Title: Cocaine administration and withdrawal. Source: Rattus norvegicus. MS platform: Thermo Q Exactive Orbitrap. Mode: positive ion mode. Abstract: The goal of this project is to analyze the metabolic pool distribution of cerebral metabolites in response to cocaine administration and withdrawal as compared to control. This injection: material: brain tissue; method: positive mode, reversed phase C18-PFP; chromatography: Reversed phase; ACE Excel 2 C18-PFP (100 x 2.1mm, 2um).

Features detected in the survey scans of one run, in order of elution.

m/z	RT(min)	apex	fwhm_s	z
878.6	0.64	4.1e4	4	-
925.3	0.64	4.1e4	4	-
820.3	0.64	3.7e4	1	-
378.9	0.64	3.5e4	4	-
309.1	0.64	3.3e4	7	-
763.2	0.64	3.3e4	5	-
967.3	0.64	2.8e4	5	-
222.1	0.64	9.5e4	2	-
231.0	0.64	8.2e4	1	-
337.2	0.64	7.9e4	1	-
142.1	0.64	4.4e4	1	-
868.5	0.64	4.3e4	3	-
590.8	0.64	4.1e4	4	-
949.0	0.64	3.8e4	2	-
751.7	0.64	3.8e4	4	-
465.8	0.64	3.4e4	1	-
226.2	0.64	3.3e4	5	-
904.9	0.64	3.1e4	2	-
952.6	0.65	5.5e4	4	-
244.9	0.65	5.2e4	2	-
165.1	0.65	4.1e4	2	-
848.6	0.65	3.8e4	1	-
263.1	0.65	3.7e4	2	-
143.2	0.65	3.4e4	3	-
920.7	0.65	3.3e4	2	-
430.9	0.65	2.8e4	3	-
208.9	0.66	1.1e5	3	-
238.1	0.66	7.9e4	2	-
108.0	0.66	7.1e4	2	-
386.2	0.66	4.1e4	1	-
313.2	0.66	3.4e4	3	-
273.0	0.66	9.0e4	3	1
362.6	0.66	6.0e4	2	-
428.3	0.66	3.5e4	2	-
299.1	0.66	3.1e4	3	-
320.9	0.66	2.7e4	3	-
130.2	0.67	4.6e4	2	-
327.1	0.67	1.2e5	2	-
265.1	0.67	1.0e5	1	-
174.2	0.67	9.0e4	2	-
226.1	0.67	3.3e4	2	-
373.7	0.67	3.0e4	3	-
374.8	0.68	8.0e4	3	-
332.0	0.68	7.7e4	2	-
349.1	0.68	5.9e4	2	-
356.2	0.68	4.3e4	3	-
201.2	0.68	2.9e4	3	-
187.2	0.69	7.6e4	3	-
183.1	0.69	7.5e4	3	-
319.9	0.69	7.5e4	2	-
247.2	0.69	6.6e4	4	-
378.1	0.69	6.3e4	3	1
481.9	0.69	4.5e4	3	-
343.8	0.69	3.7e4	3	-
345.7	0.69	3.3e4	1	1
244.2	0.69	3.1e4	1	-
213.1	0.69	2.8e4	7	-
338.1	0.69	2.7e4	3	-
472.8	0.69	1.2e5	2	1
383.7	0.69	1.2e5	1	1
367.8	0.69	9.5e4	3	1
464.7	0.69	5.9e4	2	-
458.8	0.69	5.8e4	3	-
471.8	0.69	5.7e4	2	-
268.1	0.69	5.3e4	4	-
432.6	0.69	4.5e4	2	-
233.0	0.69	3.8e4	3	-
200.2	0.69	2.9e4	4	-
376.7	0.70	8.3e4	2	-
159.1	0.70	7.9e4	2	-
352.9	0.70	7.7e4	2	-
261.1	0.70	6.1e4	3	-
458.5	0.70	5.8e4	2	-
202.1	0.70	5.1e4	4	-
636.6	0.70	3.3e4	1	-
181.0	0.71	1.2e5	5	-
529.8	0.71	7.1e4	2	-
489.2	0.71	5.2e4	2	-
262.1	0.71	4.9e4	2	-
304.3	0.71	4.7e4	2	-
627.7	0.71	4.6e4	2	1
489.9	0.71	4.5e4	2	-
627.0	0.71	4.1e4	2	-
123.2	0.71	3.9e4	4	-
529.1	0.71	3.9e4	3	-
538.0	0.71	2.8e4	4	-
131.1	0.71	9.0e4	3	-
264.9	0.71	5.1e4	2	-
612.5	0.71	4.8e4	2	-
432.0	0.71	3.5e4	4	-
370.9	0.71	3.2e4	5	-
879.5	0.71	3.1e4	5	-
195.0	0.72	8.2e4	4	-
666.7	0.72	7.3e4	3	1
182.0	0.72	5.1e4	15	-
196.0	0.72	5.0e4	2	-
699.0	0.72	4.6e4	2	-
954.6	0.72	4.1e4	2	-
796.0	0.72	3.8e4	3	-
455.0	0.72	3.4e4	5	1
403.0	0.72	3.3e4	2	-
648.8	0.72	3.0e4	2	-
978.0	0.72	2.9e4	2	1
445.9	0.73	5.2e4	2	1
457.3	0.73	6.1e4	5	-
555.3	0.73	5.3e4	2	-
799.1	0.73	3.4e4	3	-
176.0	0.74	1.1e5	2	-
337.0	0.74	1.0e5	2	-
287.9	0.74	1.0e5	2	1
213.9	0.74	9.1e4	3	-
177.0	0.74	8.7e4	3	-
328.8	0.74	3.8e4	1	-
303.0	0.74	3.4e4	2	-
953.9	0.74	2.7e4	5	-
960.8	0.75	3.4e4	3	-
239.2	0.75	3.0e4	3	-
798.0	0.75	2.9e4	4	-
846.7	0.75	5.3e4	4	1
126.0	0.75	4.4e4	14	-
620.0	0.75	3.7e4	2	-
621.0	0.75	3.0e4	2	-
944.5	0.76	1.0e5	2	1
676.9	0.76	6.5e4	5	1
112.1	0.76	5.8e4	14	-
774.6	0.76	4.7e4	7	-
161.2	0.76	3.8e4	3	-
700.5	0.76	3.7e4	3	-
238.1	0.77	6.0e4	6	-
266.1	0.78	6.9e4	3	-
426.9	0.78	6.8e4	3	-
189.2	0.78	6.4e4	2	-
235.2	0.78	5.5e4	2	-
302.0	0.78	4.3e4	8	-
606.8	0.78	8.3e4	2	-
856.7	0.78	7.8e4	2	1
181.1	0.78	6.5e4	12	-
369.8	0.78	4.6e4	2	-
606.2	0.78	3.8e4	2	-
171.1	0.79	7.3e4	4	-
114.2	0.79	6.8e4	12	-
758.0	0.79	4.5e4	3	-
428.1	0.79	4.1e4	2	-
524.9	0.79	3.4e4	3	-
856.0	0.80	5.3e4	3	-
775.7	0.80	4.5e4	4	1
428.9	0.80	3.6e4	2	-
486.0	0.80	7.7e4	3	-
679.0	0.80	5.2e4	2	1
203.1	0.81	6.6e4	3	-
168.2	0.82	1.0e5	6	-
503.7	0.82	6.5e4	3	-
990.7	0.82	3.4e4	3	1
577.3	0.82	3.1e4	3	-
594.0	0.82	2.9e4	3	1
619.6	0.83	2.7e4	3	-
306.1	0.83	9.4e4	3	1
123.1	0.85	7.1e4	2	-
212.2	0.85	4.4e4	3	-
130.2	0.87	6.6e4	3	-
321.9	0.87	5.0e4	2	1
129.1	0.87	1.1e5	2	-
351.2	0.87	6.7e4	2	1
413.7	0.87	3.8e4	3	1
251.1	0.87	3.6e4	2	-
764.1	0.88	4.4e4	2	-
666.1	0.89	1.1e5	2	-
683.2	0.89	8.0e4	2	-
109.3	0.89	3.9e4	4	-
267.2	0.89	7.7e4	2	1
648.8	0.89	4.7e4	2	-
249.1	0.90	6.9e4	3	1
143.2	0.90	5.3e4	5	-
192.1	0.90	3.8e4	6	-
186.0	0.91	8.9e4	11	-
115.2	0.91	4.4e4	10	-
212.1	0.91	3.8e4	2	-
416.8	0.91	7.1e4	3	-
434.0	0.91	6.9e4	2	1
514.8	0.91	2.9e4	4	-
141.2	0.92	4.3e4	2	-
194.1	0.92	3.5e4	3	-
231.1	0.92	2.9e4	5	-
130.8	0.93	1.1e5	2	-
257.2	0.93	9.1e4	2	1
154.1	0.93	5.2e4	3	-
256.2	0.93	4.1e4	2	-
224.1	0.93	3.6e4	9	-
348.2	0.93	3.3e4	2	-
534.2	0.94	5.9e4	2	1
456.0	0.94	5.1e4	2	1
247.2	0.94	3.9e4	2	-
177.9	0.95	1.2e5	3	-
179.0	0.95	6.8e4	2	-
305.0	0.95	4.2e4	2	-
233.2	0.96	5.2e4	4	-
487.0	0.96	9.1e4	2	-
360.8	0.96	8.2e4	3	-
209.2	0.96	7.6e4	3	-
319.0	0.96	2.9e4	3	-
